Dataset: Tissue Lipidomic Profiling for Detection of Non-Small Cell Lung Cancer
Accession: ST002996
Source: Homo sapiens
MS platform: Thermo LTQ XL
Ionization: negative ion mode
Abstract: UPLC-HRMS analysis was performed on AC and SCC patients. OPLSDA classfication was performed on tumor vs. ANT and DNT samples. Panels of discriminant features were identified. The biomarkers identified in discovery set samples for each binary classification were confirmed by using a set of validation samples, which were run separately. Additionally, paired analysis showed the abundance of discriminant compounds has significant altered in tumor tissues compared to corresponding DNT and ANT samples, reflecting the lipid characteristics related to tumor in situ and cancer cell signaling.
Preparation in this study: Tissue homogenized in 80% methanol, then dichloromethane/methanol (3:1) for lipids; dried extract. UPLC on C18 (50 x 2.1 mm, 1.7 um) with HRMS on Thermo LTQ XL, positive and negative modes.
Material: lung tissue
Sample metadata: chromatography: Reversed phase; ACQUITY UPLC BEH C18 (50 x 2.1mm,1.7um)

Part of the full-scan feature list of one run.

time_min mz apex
10.66 140.024 3.1e4
10.66 127.997 2.9e4
10.68 801.628 1.4e5
10.68 180.004 3.6e4
10.68 958.516 3.0e4
10.70 209.009 4.2e4
10.72 112.998 3.5e4
10.72 207.004 3.0e4
10.72 819.621 2.7e4
10.74 800.624 3.0e5
10.74 792.599 6.7e4
10.74 148.050 3.4e4
10.74 764.522 2.7e4
10.74 186.140 2.7e4
10.76 817.615 1.5e5
10.76 179.045 4.4e4
10.76 951.233 4.3e4
10.78 744.484 6.4e4
10.78 647.465 3.8e4
10.78 145.014 2.7e4
10.80 843.630 1.2e5
10.80 574.477 4.5e4
10.80 215.128 3.0e4
10.80 140.024 2.8e4
10.82 769.951 1.9e5
10.82 218.010 4.4e4
10.82 131.070 4.2e4
10.82 139.013 3.7e4
10.82 771.455 3.3e4
10.82 197.009 2.9e4
10.82 285.206 2.8e4
10.84 191.106 6.1e4
10.84 144.065 4.6e4
10.86 868.646 9.2e4
10.86 237.026 3.3e4
10.86 169.050 3.3e4
10.86 155.070 3.1e4
10.86 209.065 3.1e4
10.88 852.655 4.7e5
10.88 842.628 3.1e5
10.88 869.645 2.4e5
10.88 920.642 1.6e5
10.88 818.618 8.5e4
10.88 965.194 7.1e4
10.88 121.039 6.1e4
10.88 176.961 4.5e4
10.88 299.918 4.3e4
10.88 802.630 4.2e4
10.88 163.025 3.5e4
10.88 127.972 3.2e4
10.88 671.465 2.8e4
10.88 881.610 2.8e4
10.88 614.562 2.7e4
10.90 126.018 4.0e4
10.90 223.010 3.7e4
10.90 118.039 3.5e4
10.90 183.065 2.8e4
10.90 698.512 2.8e4
10.90 122.031 2.8e4
10.92 231.931 4.0e5
10.92 187.941 2.4e5
10.92 826.641 9.3e4
10.92 234.015 4.9e4
10.94 805.640 2.5e5
10.94 770.453 1.7e5
10.94 967.194 4.6e4
10.94 151.039 3.6e4
10.94 648.913 3.1e4
10.96 829.593 7.3e4
10.96 892.645 5.2e4
10.96 189.007 3.7e4
10.96 194.019 3.4e4
10.98 172.097 2.7e4
11.00 819.586 7.0e4
11.00 425.080 4.0e4
11.00 807.652 3.5e4
11.00 164.034 3.0e4
11.00 793.599 2.9e4
11.02 150.001 4.3e4
11.02 204.999 3.9e4
11.02 132.055 2.7e4
11.04 959.524 1.5e5
11.04 574.496 2.8e4
11.06 638.572 9.7e4
11.06 827.643 5.5e4
11.06 745.502 5.3e4
11.10 803.576 1.8e5
11.10 816.611 1.4e5
11.10 137.034 3.4e4
11.10 109.998 3.2e4
11.10 127.038 3.1e4
11.10 655.563 2.8e4
11.12 818.583 2.8e5
11.12 714.603 5.9e4
11.12 682.598 3.4e4
11.12 311.222 3.3e4
11.12 180.004 3.1e4
11.12 206.019 3.0e4
11.12 183.003 2.9e4
11.14 858.676 2.7e5
11.14 894.623 4.2e4
11.14 740.559 4.1e4
11.16 820.608 8.7e4
11.16 785.963 5.4e4
11.16 283.191 3.3e4
11.18 960.528 1.1e5
11.18 615.531 6.2e4
11.18 197.009 2.9e4
11.18 381.279 2.9e4
11.18 585.528 2.7e4
11.18 866.628 2.7e4
11.19 875.685 2.9e5
11.19 599.499 9.4e4
11.19 616.525 4.4e4
11.19 961.029 4.3e4
11.19 170.009 3.1e4
11.19 172.097 3.1e4
11.19 285.206 3.1e4
11.22 868.606 4.1e5
11.22 818.648 3.8e5
11.22 725.604 6.5e4
11.22 532.924 5.4e4
11.22 311.201 2.9e4
11.22 226.800 2.9e4
11.22 847.564 2.8e4
11.23 625.559 1.3e5
11.23 155.070 3.1e4
11.25 878.497 6.8e4
11.25 460.329 3.0e4
11.25 750.581 3.0e4
11.27 692.544 1.5e5
11.27 614.528 1.0e5
11.29 624.556 2.5e5
11.29 602.529 1.9e5
11.29 876.688 1.5e5
11.29 819.652 1.1e5
11.29 918.660 6.7e4
11.29 846.561 5.1e4
11.29 958.516 3.9e4
11.29 125.899 3.4e4
11.29 860.630 3.1e4
11.29 127.997 3.1e4
11.31 680.543 2.6e5
11.31 629.547 1.8e5
11.31 641.546 1.1e5
11.31 724.570 3.8e4
11.33 846.623 1.0e5
11.33 693.547 7.2e4
11.33 664.587 4.7e4
11.33 1105.574 3.5e4
11.33 605.528 2.6e4
11.35 669.560 3.0e4
11.37 603.532 6.9e4
11.37 642.549 5.7e4
11.37 879.000 5.6e4
11.37 877.691 5.3e4
11.37 673.572 2.7e4
11.37 772.548 2.7e4
11.39 676.588 3.5e5
11.39 121.028 3.0e5
11.39 693.578 1.5e5
11.39 869.680 1.3e5
11.39 708.614 9.1e4
11.39 847.625 5.5e4
11.39 849.669 4.1e4
11.39 822.604 2.9e4
11.41 666.559 1.5e5
11.41 910.653 9.2e4
11.41 604.524 6.3e4
11.41 919.663 4.0e4
11.41 144.055 3.3e4
11.41 726.608 3.3e4
11.41 140.034 2.8e4
11.41 147.029 2.8e4
11.41 766.572 2.8e4
11.43 776.600 1.2e5
11.43 656.582 3.1e4
11.43 177.018 2.8e4
11.45 698.585 7.0e4
11.45 846.667 3.1e4
11.47 146.937 7.1e4
11.47 895.663 6.1e4
11.47 809.598 3.6e4
11.47 221.030 2.8e4
11.49 163.013 5.2e4
11.49 874.674 4.0e4
11.51 793.615 3.4e5
11.51 650.572 6.0e4
11.51 325.217 3.0e4
11.53 894.659 1.1e5
11.53 709.617 4.4e4
11.53 155.035 3.8e4
11.55 109.003 4.4e4
11.55 127.972 2.8e4
11.57 123.900 8.4e4
11.57 146.034 5.5e4
11.57 900.593 4.2e4
11.57 722.553 3.2e4
11.59 248.972 3.3e4
11.59 644.538 3.2e4
11.59 177.029 3.1e4
11.59 111.007 3.0e4
11.59 283.263 2.7e4
11.59 912.654 2.6e4
11.61 159.030 7.0e4
11.61 175.025 4.7e4
11.61 184.025 3.2e4
11.63 299.259 3.0e4
11.63 204.988 2.9e4
11.63 183.066 2.8e4
11.63 160.050 2.7e4
11.67 133.998 5.3e5
11.67 134.893 7.4e4
11.67 136.890 3.2e4
11.67 136.039 2.8e4
11.69 818.625 1.2e5
11.69 164.993 1.1e5
11.69 231.015 4.1e4
11.69 306.083 2.8e4
11.71 160.014 8.3e4
11.71 654.566 4.1e4
11.71 173.008 3.2e4
11.71 876.624 3.0e4
11.71 159.002 3.0e4
11.71 653.546 3.0e4
11.71 106.039 2.6e4
11.73 237.026 6.1e4
11.73 671.557 4.6e4
11.73 187.025 4.6e4
11.73 288.072 3.3e4
11.73 678.558 3.2e4
11.75 868.644 1.0e5
11.75 116.927 5.1e4
11.75 135.969 4.9e4
11.75 723.587 4.5e4
11.75 784.956 3.6e4
11.75 306.076 3.3e4
11.75 180.858 3.0e4
11.77 126.903 1.0e5
11.77 225.012 5.7e4
11.77 146.937 5.4e4
11.77 706.601 5.4e4
11.77 190.927 4.9e4
11.77 763.445 4.8e4
11.77 215.128 3.3e4
11.77 127.997 3.1e4
11.77 139.997 2.7e4
11.77 135.044 2.6e4
11.79 132.866 3.0e5
11.79 136.998 2.5e5
11.79 224.803 6.7e4
11.79 847.657 6.7e4
11.79 670.553 6.0e4
11.79 195.050 5.8e4
11.79 152.009 5.6e4
11.79 226.800 4.8e4
11.79 690.601 4.3e4
11.79 222.897 3.5e4
11.79 219.015 3.1e4
11.79 376.085 2.8e4
11.79 689.534 2.8e4
11.79 192.004 2.7e4
11.79 924.648 2.6e4
11.81 920.675 2.2e5
11.81 922.682 4.7e4
11.81 206.020 4.1e4
11.81 681.583 3.3e4
11.81 150.990 2.8e4
11.83 696.569 5.2e4
11.83 158.977 2.9e4
11.85 136.862 9.6e4
11.87 697.573 7.5e4
11.87 163.025 4.3e4
11.87 163.907 2.9e4
11.89 774.587 4.3e4
11.89 168.004 3.4e4
11.89 207.975 2.8e4
11.91 134.863 1.8e5
11.91 921.679 1.5e5
11.91 819.630 8.8e4
11.91 299.918 8.5e4
11.91 180.972 6.9e4
11.91 122.034 3.8e4
11.91 750.580 3.3e4
11.93 152.993 1.7e5
11.93 249.977 1.1e5
11.93 235.925 7.8e4
11.93 716.596 5.7e4
11.93 167.008 3.5e4
11.93 692.618 3.0e4
11.95 248.960 7.7e4
11.95 840.655 7.3e4
11.95 743.614 6.5e4
11.95 748.569 6.0e4
11.95 134.034 5.6e4
11.95 223.010 3.7e4
11.95 194.019 3.3e4
11.95 120.019 2.9e4
11.97 308.098 5.3e4
11.99 702.543 5.0e5
11.99 238.891 6.1e4
11.99 107.023 5.8e4
12.01 1178.777 3.5e5
12.01 794.615 1.3e5
12.01 841.659 5.2e4
12.01 228.015 4.4e4
12.01 125.899 3.1e4
12.01 259.022 2.9e4
12.01 148.050 2.9e4
12.03 726.626 6.5e4
12.03 306.083 3.4e4
12.03 1169.753 2.9e4
12.03 204.988 2.7e4
12.05 873.671 6.5e4
12.05 596.561 5.3e4
12.05 130.040 5.0e4
12.05 140.024 3.1e4
12.07 871.660 6.1e4
12.09 215.020 6.1e4
12.09 796.546 5.3e4
12.09 789.967 5.2e4
12.09 727.627 3.0e4
12.11 157.014 4.2e4
12.11 717.599 3.7e4
12.11 123.018 2.8e4
12.11 149.982 2.8e4
12.11 172.050 2.7e4
12.11 198.040 2.7e4
12.13 814.640 6.2e4
12.13 889.672 5.8e4
12.13 127.038 3.3e4
12.15 142.040 4.2e4
12.15 790.469 4.0e4
12.15 1105.072 3.9e4
12.15 1168.749 3.3e4
12.15 283.264 3.2e4
12.19 622.577 2.3e5
12.19 862.653 9.2e4
12.19 758.567 6.4e4
12.19 204.956 5.5e4
12.19 189.007 4.0e4
12.19 118.039 2.9e4
12.19 180.858 2.9e4
12.21 872.683 1.2e5
12.21 109.039 5.1e4
12.21 845.643 3.5e4
12.21 815.643 3.4e4
12.21 230.031 3.0e4
12.21 600.512 3.0e4
12.23 890.675 3.8e4
12.23 894.621 3.5e4
12.25 468.135 5.6e4
12.25 159.001 3.5e4
12.25 193.086 3.3e4
12.25 227.128 2.8e4
12.25 407.168 2.7e4
12.27 1186.737 3.9e4
12.29 1152.762 1.3e5
12.31 896.673 7.4e4
12.31 844.641 4.2e4
12.31 180.004 3.5e4
12.31 759.572 3.1e4
12.33 338.197 4.4e4
12.33 311.201 3.5e4
12.35 846.668 5.7e4
12.35 810.952 4.8e4
12.35 325.217 3.1e4
12.37 1185.734 5.0e4
12.37 602.527 2.9e4
12.39 897.676 5.0e4
12.39 169.050 3.9e4
12.39 797.964 3.7e4
12.39 662.572 3.1e4
12.41 778.965 5.4e4
12.41 113.987 4.9e4
12.41 908.642 4.3e4
12.41 152.034 4.2e4
12.41 170.009 3.3e4
12.41 228.160 2.8e4
12.42 822.600 9.2e4
12.42 690.565 3.6e4
12.42 532.924 3.5e4
12.44 1184.299 2.3e5
12.44 1183.296 1.9e5
12.44 1184.800 1.1e5
12.44 705.562 5.1e4
12.44 940.668 5.0e4
12.44 798.465 3.8e4
12.44 757.580 3.5e4
12.44 194.010 3.5e4
12.44 173.117 3.5e4
12.44 883.628 3.5e4
12.44 153.029 3.3e4
12.44 100.932 2.8e4
12.44 894.661 2.7e4
12.44 914.654 2.7e4
12.46 132.029 9.7e4
12.46 652.512 3.8e4
12.46 138.008 3.2e4
12.46 285.206 3.2e4
